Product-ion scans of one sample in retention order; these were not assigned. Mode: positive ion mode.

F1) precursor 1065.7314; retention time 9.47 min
over 33% | 1065.731
up to 8% | 227.203

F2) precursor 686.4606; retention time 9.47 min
over 33% | 686.460
8 to 33% | 537.336	537.838
up to 8% | 158.966	216.921	226.952	307.261	321.245	538.335	538.840

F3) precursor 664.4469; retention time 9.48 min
over 33% | 664.447
8 to 33% | 515.322	515.825
up to 8% | 200.953	226.953	307.262	321.240	516.324	516.824

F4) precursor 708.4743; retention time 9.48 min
over 33% | 708.474
up to 8% | 200.953	226.952	409.294	453.322	497.348	515.322	541.373	585.405	642.436

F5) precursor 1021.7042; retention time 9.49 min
over 33% | 1021.704
up to 8% | 227.202

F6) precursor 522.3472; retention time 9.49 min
over 33% | 522.346
up to 8% | 227.200	252.879

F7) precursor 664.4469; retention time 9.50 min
over 33% | 664.446
up to 8% | 200.952	226.953	453.323	497.342	515.320	515.823	522.347	541.373	585.400

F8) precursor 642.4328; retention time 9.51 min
over 33% | 642.431
8 to 33% | 200.952	493.309
up to 8% | 158.960	226.952	321.238	493.812	494.313	639.414	640.448

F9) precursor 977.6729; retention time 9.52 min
over 33% | 977.673
up to 8% | 227.201

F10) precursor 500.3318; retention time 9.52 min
over 33% | 500.331
8 to 33% | 90.977	158.965	226.951
up to 8% | 184.888	227.202	252.875	320.867

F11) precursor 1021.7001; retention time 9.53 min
over 33% | 1021.700
8 to 33% | 226.953
up to 8% | 158.962	200.952	216.921	227.199	378.921	977.681	978.671	1019.644

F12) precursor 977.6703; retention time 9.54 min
over 33% | 977.670
up to 8% | 227.201

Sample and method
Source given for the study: Marine Sediment
Mass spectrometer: impact
Study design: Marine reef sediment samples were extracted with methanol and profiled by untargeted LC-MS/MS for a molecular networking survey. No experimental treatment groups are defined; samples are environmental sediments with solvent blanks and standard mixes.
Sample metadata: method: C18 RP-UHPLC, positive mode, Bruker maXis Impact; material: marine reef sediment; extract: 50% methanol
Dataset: SEED Sediment Samples Dec 2018
Tags: Marine Sediment, Reef, Soil
